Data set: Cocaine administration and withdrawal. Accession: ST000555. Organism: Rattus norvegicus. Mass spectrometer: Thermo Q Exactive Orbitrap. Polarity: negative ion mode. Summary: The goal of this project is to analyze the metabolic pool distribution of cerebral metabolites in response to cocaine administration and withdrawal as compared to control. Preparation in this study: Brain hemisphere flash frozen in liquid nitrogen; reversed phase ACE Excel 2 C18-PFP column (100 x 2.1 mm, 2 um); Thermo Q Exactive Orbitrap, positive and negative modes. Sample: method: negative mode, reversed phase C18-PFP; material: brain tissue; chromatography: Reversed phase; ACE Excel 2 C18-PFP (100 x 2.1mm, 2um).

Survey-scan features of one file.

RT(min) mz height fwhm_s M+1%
4.11 487.3 1.1e6 2 27
4.11 243.3 3.3e5 2 4
4.11 509.3 1.3e5 2 29
4.11 975.4 1.2e5 2 51
4.11 997.4 5.9e4 2 67
4.12 444.3 6.0e4 2 25
4.12 274.1 4.8e4 2 19
4.13 283.2 1.6e5 2 18
4.14 870.5 5.7e4 2 -
4.15 870.0 4.0e4 3 -
4.16 410.3 4.8e4 2 24
4.18 444.3 1.1e5 2 26
4.22 446.4 4.3e4 2 29
4.24 414.4 4.5e4 3 33
4.26 804.2 5.0e4 2 -
4.30 549.4 4.5e4 2 28
4.40 285.2 3.7e5 2 18
4.40 142.2 4.2e4 2 -
4.45 471.3 7.2e4 2 29
4.45 444.3 6.4e4 2 33
4.46 309.3 5.4e4 2 19
4.52 471.3 1.5e5 2 27
4.52 493.3 5.5e4 2 26
4.52 235.2 4.4e4 2 -
4.53 333.2 2.4e5 2 21
4.60 157.1 5.3e4 3 -
4.62 335.2 5.7e4 2 23
4.63 239.2 7.5e4 2 14
4.65 293.1 5.9e5 2 18
4.65 377.0 5.3e4 3 19
4.67 311.2 6.6e5 2 20
4.67 155.2 6.7e4 2 -
4.67 333.3 6.5e4 2 26
4.68 243.2 2.8e5 2 14
4.69 305.1 6.2e4 2 25
4.71 335.2 7.6e4 2 22
4.71 364.2 4.1e4 2 19
4.73 422.3 6.1e4 2 28
4.80 359.3 4.3e4 2 26
4.81 380.0 1.1e5 2 32
4.81 382.0 6.8e4 2 21
4.82 422.3 1.3e5 2 22
4.87 313.3 4.3e5 2 19
4.87 277.2 6.3e4 2 18
4.87 335.2 4.0e4 2 21
4.87 156.1 3.9e4 2 -
4.89 361.2 8.2e4 2 24
4.89 397.2 4.9e4 1 24
4.90 190.2 6.8e6 2 9
4.90 189.2 1.3e6 3 -
4.90 236.1 4.4e4 2 -
4.90 381.2 4.0e4 2 -
4.91 241.2 6.5e5 2 13
4.91 188.4 1.4e5 2 -
4.91 215.1 6.4e4 2 23
4.93 171.1 6.6e4 2 9
4.93 297.2 4.0e4 2 -
4.94 422.3 1.2e5 2 23
4.99 514.4 8.3e4 2 32
4.99 497.3 4.5e4 3 32
5.00 422.3 4.8e4 2 28
5.00 241.2 2.8e5 2 -
5.00 243.2 2.4e5 2 16
5.01 407.4 7.6e5 2 28
5.01 491.0 1.1e5 2 30
5.01 837.6 1.0e5 1 66
5.01 815.5 6.9e4 1 46
5.02 257.2 4.4e4 2 21
5.02 943.5 3.9e4 1 39
5.03 223.2 8.0e4 2 15
5.03 447.2 5.1e4 2 18
5.03 279.2 5.1e4 2 21
5.03 227.2 4.6e4 2 16
5.05 243.2 1.0e6 2 15
5.06 221.2 1.9e6 2 14
5.06 269.2 2.9e5 3 16
5.06 316.1 5.3e4 2 -
5.07 255.2 1.8e5 2 17
5.07 197.2 1.3e5 3 15
5.07 267.2 6.9e4 2 -
5.07 327.3 5.1e4 3 29
5.08 277.1 5.4e5 2 16
5.08 317.2 8.7e4 2 -
5.10 249.1 2.4e5 2 15
5.12 295.3 2.0e5 3 19
5.12 241.2 1.8e5 2 15
5.13 681.4 5.5e4 2 33
5.13 271.3 5.2e5 3 17
5.13 317.2 2.7e5 2 21
5.13 659.3 1.4e5 2 31
5.14 635.3 7.0e5 2 27
5.14 657.3 2.1e5 2 31
5.15 304.2 4.5e4 2 34
5.15 267.2 8.7e4 2 -
5.16 223.2 2.0e6 1 15
5.16 391.4 1.1e5 2 35
5.17 247.1 1.3e7 1 15
5.17 211.2 2.3e5 1 12
5.17 494.8 2.0e5 1 43
5.17 199.2 1.1e6 1 15
5.17 297.3 5.8e5 2 18
5.18 661.3 4.1e5 2 23
5.18 683.3 1.5e5 2 26
5.18 330.3 6.7e4 1 -
5.19 445.2 6.6e4 2 40
5.19 285.3 5.2e4 2 -
5.20 397.2 8.7e4 4 -
5.21 397.1 6.5e4 3 -
5.22 265.2 7.6e4 2 16
5.22 357.0 6.6e4 2 -
5.22 261.2 5.8e4 2 -
5.23 225.2 4.9e6 2 16
5.23 501.1 6.0e4 2 -
5.23 286.2 5.6e4 2 -
5.23 270.9 5.5e4 2 -
5.23 281.3 2.2e5 6 20
5.23 499.1 1.9e5 3 37
5.23 298.3 9.6e4 2 -
5.23 273.2 8.1e4 2 22
5.23 354.9 7.7e4 5 35
5.23 398.3 5.8e4 7 -
5.24 249.2 1.4e7 2 15
5.24 294.8 1.5e5 2 23
5.24 237.2 8.1e4 3 -
5.24 498.0 6.7e4 3 -
5.24 441.3 4.1e4 2 -
5.25 213.2 1.2e7 2 13
5.25 299.3 1.4e6 2 19
5.25 591.3 1.9e5 2 18
5.25 426.7 1.4e5 3 41
5.25 258.9 9.5e4 2 11
5.25 439.2 6.4e4 2 -
5.25 877.2 5.6e4 2 -
5.25 385.0 5.7e4 2 21
5.25 233.2 5.4e4 2 -
5.26 398.9 1.8e5 4 -
5.26 860.3 6.2e4 7 -
5.27 275.2 3.8e6 2 21
5.27 400.2 4.1e4 2 -
5.28 251.2 1.9e6 2 19
5.28 311.2 5.3e5 2 16
5.28 847.5 5.6e4 3 -
5.28 263.2 5.1e4 3 20
5.28 395.0 4.4e4 2 -
5.29 239.2 7.9e5 2 17
5.29 542.2 4.3e4 3 32
5.29 291.3 4.1e4 3 -
5.29 617.3 7.3e5 2 30
5.29 518.2 5.4e4 2 28
5.30 254.4 1.8e6 1 -
5.30 593.3 9.8e5 1 31
5.31 227.2 6.7e6 2 15
5.31 494.2 1.2e5 2 -
5.31 273.0 5.7e4 2 -
5.31 577.7 4.6e4 2 -
5.31 836.8 4.1e4 2 -
5.32 301.2 2.7e7 2 19
5.32 569.3 9.3e5 2 29
5.32 579.9 1.5e5 1 42
5.32 385.1 7.1e4 2 -
5.32 633.0 5.9e4 2 -
5.32 634.0 4.1e4 3 -
5.33 277.2 1.3e7 2 19
5.33 554.9 3.4e5 2 16
5.33 322.9 1.8e5 2 -
5.33 346.5 1.2e5 2 32
5.33 324.0 9.2e4 2 -
5.33 885.7 4.2e4 3 -
5.33 530.8 5.9e5 1 30
5.33 265.3 1.4e5 2 30
5.33 530.1 8.4e4 3 -
5.33 585.3 5.2e4 2 -
5.33 895.3 4.8e4 5 63
5.34 253.2 7.2e7 2 16
5.34 506.9 7.9e6 2 30
5.34 506.0 1.4e6 2 -
5.34 325.3 7.2e5 2 21
5.34 324.3 1.5e5 2 -
5.34 298.3 1.1e5 3 -
5.34 529.5 8.8e4 2 -
5.34 861.0 6.0e4 3 -
5.34 760.5 5.4e4 2 23
5.34 336.9 4.7e4 2 -
5.35 298.9 6.7e5 2 20
5.35 833.9 7.8e4 2 -
5.35 496.1 7.3e4 2 24
5.35 944.8 4.9e4 2 78
5.35 809.7 4.2e4 7 -
5.35 241.3 3.1e6 3 14
5.35 619.3 1.5e6 2 34
5.35 494.6 2.1e5 3 -
5.35 520.4 9.4e4 4 -
5.35 900.3 4.9e4 5 -
5.35 286.1 4.6e4 2 -
5.35 365.5 4.1e4 3 -
5.36 595.4 1.6e6 1 32
5.36 235.3 4.1e4 1 -
5.38 327.2 2.8e6 2 21
5.38 630.9 2.0e5 2 19
5.38 886.6 1.2e5 5 -
